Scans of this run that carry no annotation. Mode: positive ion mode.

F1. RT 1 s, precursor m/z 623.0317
# low abundance (0-5%)
353.9457, 478.9838, 291.9280, 395.9595
# less abundant (5-25%)
475.9897, 393.9637, 455.9830, 413.9710, 415.9668, 331.9446, 541.0076, 351.9512, 289.9322, 457.9789
# abundant (25-100%)
623.0322, 540.0042, 477.9857, 558.0150

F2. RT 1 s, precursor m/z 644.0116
# low abundance (0-5%)
518.0048, 588.7099, 325.2019, 562.0162
# less abundant (5-25%)
603.0187, 637.9936, 639.9673, 522.4023, 622.0428
# abundant (25-100%)
644.0099, 602.0267

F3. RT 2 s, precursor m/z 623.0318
# low abundance (0-5%)
289.9328, 395.9595, 353.9469, 269.9249, 333.9405
# less abundant (5-25%)
393.9641, 475.9896, 455.9830, 413.9706, 415.9664, 541.0077, 331.9448, 351.9506, 457.9811
# abundant (25-100%)
623.0312, 540.0038, 477.9857, 558.0143

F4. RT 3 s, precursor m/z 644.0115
# low abundance (0-5%)
517.9846, 480.8022, 246.9648, 582.0144
# less abundant (5-25%)
622.0300, 637.9903
# abundant (25-100%)
644.0093, 602.0212

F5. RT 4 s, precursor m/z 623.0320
# low abundance (0-5%)
289.9309, 457.9780, 290.9158
# less abundant (5-25%)
393.9638, 475.9901, 455.9833, 413.9703, 415.9663, 541.0070, 331.9445, 351.9516
# abundant (25-100%)
623.0310, 540.0038, 477.9851, 558.0148

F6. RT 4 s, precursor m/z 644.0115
# low abundance (0-5%)
639.9899
# less abundant (5-25%)
602.0217, 562.0097, 603.0287, 622.0231, 325.2047
# abundant (25-100%)
644.0098

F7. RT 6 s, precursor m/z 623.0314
# low abundance (0-5%)
457.9798, 290.9154, 291.9268, 269.9220, 395.9608
# less abundant (5-25%)
393.9636, 475.9881, 455.9828, 413.9699, 415.9663, 541.0068, 331.9441, 351.9517, 289.9321
# abundant (25-100%)
623.0315, 540.0035, 477.9852, 558.0140

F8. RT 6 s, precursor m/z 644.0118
# low abundance (0-5%)
603.0255, 622.0219, 623.0234, 325.1961, 637.9721, 226.9387
# less abundant (5-25%)
582.0235, 507.9049
# abundant (25-100%)
644.0125, 602.0251

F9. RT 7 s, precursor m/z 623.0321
# low abundance (0-5%)
269.9244, 478.9867, 373.9567
# less abundant (5-25%)
393.9633, 475.9891, 455.9833, 413.9714, 415.9661, 331.9440, 541.0070, 351.9506, 457.9800, 289.9315
# abundant (25-100%)
623.0320, 540.0040, 477.9858, 558.0155

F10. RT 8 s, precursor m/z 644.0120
# low abundance (0-5%)
455.9849, 582.0182, 341.1952
# less abundant (5-25%)
622.0172, 518.0042, 325.1994, 540.0169, 619.9597, 542.0034, 327.2181
# abundant (25-100%)
644.0112, 602.0204

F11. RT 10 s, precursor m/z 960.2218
# low abundance (0-5%)
622.0434
# less abundant (5-25%)
645.0168, 357.1942, 340.1847
# abundant (25-100%)
644.0116, 339.1830, 341.1991

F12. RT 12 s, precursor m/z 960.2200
# low abundance (0-5%)
622.0235, 343.2190, 646.0181, 158.9438
# less abundant (5-25%)
645.0109, 357.1942, 340.1848, 342.2092
# abundant (25-100%)
644.0095, 339.1828, 341.1989

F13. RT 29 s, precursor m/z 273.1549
# low abundance (0-5%)
84.9320, 98.9565, 58.9310, 192.9203, 99.9652, 172.9362
# less abundant (5-25%)
136.9508, 271.1379, 154.9612
# abundant (25-100%)
273.1544

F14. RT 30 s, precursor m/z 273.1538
# low abundance (0-5%)
244.1159, 192.9029, 164.9600
# less abundant (5-25%)
136.9519, 84.9306, 271.1377, 99.9590, 174.8803, 176.9179, 98.9571, 154.9625, 206.9608, 158.9057, 194.9280, 192.9280, 160.9018
# abundant (25-100%)
273.1539

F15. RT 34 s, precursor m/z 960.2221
# low abundance (0-5%)
622.0317, 343.2107, 648.8292, 748.1019
# less abundant (5-25%)
645.0143, 357.1958, 340.1823, 342.2013, 337.1710
# abundant (25-100%)
644.0104, 339.1820, 341.2014

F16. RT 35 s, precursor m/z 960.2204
# low abundance (0-5%)
622.0279, 343.2111, 357.1969, 158.9417, 337.1551, 100.9748
# less abundant (5-25%)
340.1855, 645.0112, 342.2018
# abundant (25-100%)
644.0134, 339.1822, 341.1980

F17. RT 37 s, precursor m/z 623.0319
# low abundance (0-5%)
353.9462, 269.9248, 291.9265, 287.9359
# less abundant (5-25%)
475.9889, 393.9641, 455.9828, 413.9706, 415.9665, 541.0061, 331.9449, 351.9521, 289.9301, 457.9787
# abundant (25-100%)
623.0323, 540.0040, 477.9854, 558.0150

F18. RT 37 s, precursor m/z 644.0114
# less abundant (5-25%)
325.2021, 339.1772, 582.0148, 327.2158, 265.8833, 371.1541, 538.9077, 604.0346
# abundant (25-100%)
644.0112, 602.0193

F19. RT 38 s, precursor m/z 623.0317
# low abundance (0-5%)
457.9777, 478.9836, 373.9557, 269.9236
# less abundant (5-25%)
393.9641, 475.9895, 455.9834, 415.9667, 413.9700, 331.9438, 541.0076, 351.9511, 289.9310
# abundant (25-100%)
623.0317, 540.0045, 477.9850, 558.0153

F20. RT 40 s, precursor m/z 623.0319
# low abundance (0-5%)
478.9853, 373.9567, 353.9482, 290.9172
# less abundant (5-25%)
393.9640, 475.9897, 455.9824, 413.9698, 415.9672, 331.9445, 541.0079, 351.9517, 289.9327, 457.9772
# abundant (25-100%)
623.0317, 540.0038, 477.9860, 558.0152

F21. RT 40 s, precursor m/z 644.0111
# low abundance (0-5%)
325.2052, 460.9846, 577.8707, 264.0037
# less abundant (5-25%)
622.0291, 603.0195, 327.2170
# abundant (25-100%)
644.0105, 602.0192

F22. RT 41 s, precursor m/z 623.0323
# low abundance (0-5%)
289.9321, 395.9621, 353.9480
# less abundant (5-25%)
475.9894, 393.9639, 455.9835, 413.9717, 415.9665, 541.0081, 331.9448, 351.9514, 457.9782
# abundant (25-100%)
623.0323, 540.0042, 477.9854, 558.0153

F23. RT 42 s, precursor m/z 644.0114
# low abundance (0-5%)
304.9135, 617.7548, 520.0042
# less abundant (5-25%)
622.0260, 158.9417, 327.2154, 581.9972, 341.2059
# abundant (25-100%)
644.0114, 602.0229

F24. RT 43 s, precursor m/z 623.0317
# low abundance (0-5%)
373.9564, 287.9366, 289.9325, 457.9778, 290.9152, 353.9456
# less abundant (5-25%)
393.9636, 475.9888, 455.9825, 413.9709, 415.9670, 541.0063, 331.9438, 351.9509
# abundant (25-100%)
623.0313, 540.0035, 477.9855, 558.0145

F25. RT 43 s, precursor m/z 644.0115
# less abundant (5-25%)
582.0150, 603.0281, 622.0209, 341.1978, 325.2068, 538.0004, 518.0729, 540.0090, 455.9805, 432.9495
# abundant (25-100%)
644.0095, 602.0224

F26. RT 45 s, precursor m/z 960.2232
# low abundance (0-5%)
343.2170, 622.0391
# less abundant (5-25%)
340.1867, 342.2008, 357.1963, 645.0074
# abundant (25-100%)
644.0106, 339.1834, 341.1965

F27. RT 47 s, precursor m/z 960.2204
# low abundance (0-5%)
342.2026, 343.2132, 299.0464
# less abundant (5-25%)
645.0158, 340.1854, 357.1932, 622.0303
# abundant (25-100%)
644.0103, 339.1822, 341.1974

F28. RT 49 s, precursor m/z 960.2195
# low abundance (0-5%)
622.0250, 345.2220, 355.0600, 337.1699, 358.1990
# less abundant (5-25%)
357.1964, 645.0056, 342.2018, 340.1850
# abundant (25-100%)
644.0094, 339.1830, 341.1992

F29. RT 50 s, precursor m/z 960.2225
# low abundance (0-5%)
337.1784, 239.0809, 358.2053, 342.1966
# less abundant (5-25%)
645.0148, 357.1896, 340.1880, 622.0153
# abundant (25-100%)
644.0112, 339.1831, 341.1973

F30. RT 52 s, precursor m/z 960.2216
# low abundance (0-5%)
158.9438, 622.0350, 226.9312, 734.3851
# less abundant (5-25%)
645.0153, 340.1897, 343.2114, 342.2012, 357.2058
# abundant (25-100%)
644.0093, 339.1840, 341.1999

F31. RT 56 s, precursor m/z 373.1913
# low abundance (0-5%)
311.9402, 371.1695, 270.9636, 229.9050, 271.9180, 331.9416, 230.9147, 309.9398, 276.8762, 331.1999, 299.9698
# less abundant (5-25%)
355.1784, 297.9770, 100.9425, 247.9189, 355.9477, 329.1955
# abundant (25-100%)
373.1913

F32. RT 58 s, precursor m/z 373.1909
# less abundant (5-25%)
329.1973, 247.9209, 229.9078, 311.9390, 246.9086, 355.1740, 233.9274, 355.9493, 318.9847, 271.9155, 269.9309, 289.9329, 331.9468, 289.9699
# abundant (25-100%)
373.1888

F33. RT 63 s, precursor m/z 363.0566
# low abundance (0-5%)
188.9005, 153.0786
# less abundant (5-25%)
363.0576, 282.1333, 361.0591, 152.0742, 327.0807, 246.1511, 179.0979, 284.1293
# abundant (25-100%)
281.1289, 245.1492, 283.1259

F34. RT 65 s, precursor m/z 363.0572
# low abundance (0-5%)
327.0757, 288.9184, 159.0963, 93.0406, 166.0837
# less abundant (5-25%)
363.0555, 282.1322, 152.0728, 188.9008, 361.0606, 325.0800, 246.1494, 179.0993, 206.9099
# abundant (25-100%)
281.1287, 245.1492, 283.1275

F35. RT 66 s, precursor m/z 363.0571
# less abundant (5-25%)
282.1328, 363.0564, 152.0726, 153.0809, 361.0585, 246.1572, 179.0977, 325.0815, 327.0789
# abundant (25-100%)
281.1289, 245.1494, 283.1276

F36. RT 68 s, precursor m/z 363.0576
# low abundance (0-5%)
206.9114, 325.0864, 188.9005, 361.0596, 361.2292, 202.1283, 151.0634
# less abundant (5-25%)
152.0730, 282.1301, 179.0993, 153.0808, 246.1535, 363.0561, 327.0796
# abundant (25-100%)
281.1290, 245.1507, 283.1266

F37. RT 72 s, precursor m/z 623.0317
# low abundance (0-5%)
457.9797, 478.9857, 353.9471, 373.9555, 287.9357
# less abundant (5-25%)
475.9901, 393.9641, 455.9832, 413.9708, 415.9659, 541.0076, 331.9439, 351.9505, 289.9315
# abundant (25-100%)
623.0319, 540.0040, 477.9850, 558.0156

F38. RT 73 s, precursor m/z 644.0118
# low abundance (0-5%)
637.9780, 560.1418, 539.9892
# less abundant (5-25%)
603.0294, 341.1994, 325.2064, 517.9935, 327.2089
# abundant (25-100%)
644.0105, 602.0208

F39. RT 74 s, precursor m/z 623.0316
# low abundance (0-5%)
289.9312, 457.9784, 333.9398, 291.9270
# less abundant (5-25%)
558.0149, 475.9900, 393.9640, 455.9832, 413.9712, 415.9659, 331.9442, 541.0056, 351.9512
# abundant (25-100%)
623.0319, 540.0039, 477.9861

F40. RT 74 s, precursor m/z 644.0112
# less abundant (5-25%)
325.2008, 582.0201, 561.9874, 622.0242, 359.2175, 478.5106, 327.2222, 440.8388
# abundant (25-100%)
644.0065, 602.0188

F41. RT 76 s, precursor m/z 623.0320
# low abundance (0-5%)
353.9464, 373.9565, 478.9848, 269.9241
# less abundant (5-25%)
475.9903, 393.9633, 455.9835, 413.9709, 415.9664, 541.0070, 331.9439, 457.9787, 351.9516, 289.9317
# abundant (25-100%)
623.0316, 540.0037, 477.9849, 558.0148

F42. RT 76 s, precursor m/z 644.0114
# less abundant (5-25%)
158.9448, 329.1997, 460.1867, 397.8428, 331.1754, 582.0227
# abundant (25-100%)
644.0119, 602.0278

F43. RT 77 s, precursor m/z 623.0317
# low abundance (0-5%)
353.9483, 269.9248, 373.9567, 478.9865
# less abundant (5-25%)
475.9901, 393.9631, 455.9824, 413.9704, 415.9659, 331.9435, 541.0068, 351.9505, 457.9793, 289.9314
# abundant (25-100%)
623.0316, 540.0038, 477.9856, 558.0156

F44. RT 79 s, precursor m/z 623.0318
# low abundance (0-5%)
353.9461, 395.9597, 478.9846, 290.9145
# less abundant (5-25%)
475.9894, 393.9638, 455.9841, 413.9701, 415.9659, 541.0060, 331.9437, 351.9507, 289.9310, 457.9794
# abundant (25-100%)
623.0312, 540.0038, 477.9847, 558.0146

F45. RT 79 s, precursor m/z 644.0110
# low abundance (0-5%)
327.2129, 327.1417, 622.0200
# less abundant (5-25%)
325.2085, 341.1977, 603.0294, 639.9824, 459.2974, 539.9954, 538.0065
# abundant (25-100%)
644.0085, 602.0222

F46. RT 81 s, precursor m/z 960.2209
# low abundance (0-5%)
622.0375
# less abundant (5-25%)
342.2020, 340.1869, 645.0230, 357.1934
# abundant (25-100%)
644.0131, 339.1839, 341.2015

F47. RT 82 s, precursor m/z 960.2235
# low abundance (0-5%)
622.0281, 646.0162, 342.2062
# less abundant (5-25%)
357.1965, 645.0154, 340.1898
# abundant (25-100%)
644.0126, 339.1848, 341.2007

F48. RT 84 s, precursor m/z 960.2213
# low abundance (0-5%)
158.9408, 343.2150, 337.1719, 177.0353
# less abundant (5-25%)
645.0095, 357.1939, 622.0270, 342.2065
# abundant (25-100%)
644.0120, 339.1841, 341.1987, 340.1851

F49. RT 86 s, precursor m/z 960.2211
# low abundance (0-5%)
622.0296, 629.9181, 343.2169
# less abundant (5-25%)
645.0099, 340.1852, 342.1995, 357.1948
# abundant (25-100%)
644.0103, 339.1841, 341.1996

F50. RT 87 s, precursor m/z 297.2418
# low abundance (0-5%)
93.0429, 81.0396, 95.0556, 130.9774, 211.1679, 279.2237, 128.0819, 79.0242, 169.0809, 232.9119, 152.9644, 97.0376, 187.0963
# less abundant (5-25%)
210.1684, 107.0579, 91.0261, 105.0427
# abundant (25-100%)
297.2422

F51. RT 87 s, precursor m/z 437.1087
# less abundant (5-25%)
242.1397, 419.0956, 320.1422, 338.1725, 284.1625, 319.2029, 302.1922, 435.1087, 277.1324, 241.1558, 437.1150, 417.0949, 236.0681, 322.1429
# abundant (25-100%)
337.1701, 301.1909, 278.1189, 339.1679

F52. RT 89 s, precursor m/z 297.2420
# low abundance (0-5%)
173.1138, 109.0741, 96.0534, 250.9277, 123.0935, 177.0693, 79.0233, 232.9169, 145.0773
# less abundant (5-25%)
107.0602, 210.1691, 95.0573, 192.1568, 158.9111, 81.0395, 103.0290, 105.0410
# abundant (25-100%)
297.2410

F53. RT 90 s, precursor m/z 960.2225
# low abundance (0-5%)
357.1978, 358.1954, 708.3212
# less abundant (5-25%)
645.0140, 340.1842, 342.2018, 343.2152
# abundant (25-100%)
644.0106, 339.1826, 341.2014

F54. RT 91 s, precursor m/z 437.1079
# less abundant (5-25%)
320.1433, 242.1391, 338.1695, 302.1942, 280.1136, 319.2058, 279.1246, 355.1808, 236.0672, 277.1339, 417.1007, 241.1541, 437.1100
# abundant (25-100%)
337.1703, 301.1918, 278.1180, 339.1692, 284.1647

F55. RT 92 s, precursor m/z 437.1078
# less abundant (5-25%)
284.1624, 302.1946, 419.0969, 280.1154, 338.1724, 277.1336, 236.0686, 241.1548, 279.1244, 355.1815, 322.1419, 303.2030
# abundant (25-100%)
337.1694, 301.1910, 278.1189, 242.1380, 339.1680, 320.1430

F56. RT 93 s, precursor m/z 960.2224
# low abundance (0-5%)
343.2087, 358.2032, 776.7964
# less abundant (5-25%)
340.1826, 645.0115, 622.0228, 357.1926, 342.2058
# abundant (25-100%)
644.0098, 339.1832, 341.1975

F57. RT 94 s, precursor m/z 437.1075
# less abundant (5-25%)
338.1726, 302.1946, 419.0958, 241.1530, 284.1648, 277.1306, 340.1713, 319.2015, 358.0451, 417.0991, 303.2104, 437.1049
# abundant (25-100%)
301.1918, 337.1710, 339.1657, 278.1173, 242.1395, 320.1441

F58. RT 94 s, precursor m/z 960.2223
# low abundance (0-5%)
358.1934, 158.9446, 530.0844, 659.9583
# less abundant (5-25%)
645.0107, 357.1944, 340.1877, 342.2047, 343.2189, 622.0272, 337.1621
# abundant (25-100%)
644.0104, 339.1839, 341.1998

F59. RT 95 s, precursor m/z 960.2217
# low abundance (0-5%)
343.2106, 358.1969, 646.0095, 344.2177, 752.3674
# less abundant (5-25%)
357.1957, 645.0168, 340.1911, 342.2031
# abundant (25-100%)
644.0118, 339.1836, 341.1976

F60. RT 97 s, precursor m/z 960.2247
# low abundance (0-5%)
734.6982, 527.0762
# less abundant (5-25%)
357.1968, 340.1874, 343.2172, 342.2083, 645.0128, 358.1979, 622.0261
# abundant (25-100%)
644.0147, 339.1839, 341.1988

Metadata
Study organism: Rivulariaceae
Acquired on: maXis
Method: C18 reversed phase LC-MS/MS, maXis Q-TOF, ESI
Project: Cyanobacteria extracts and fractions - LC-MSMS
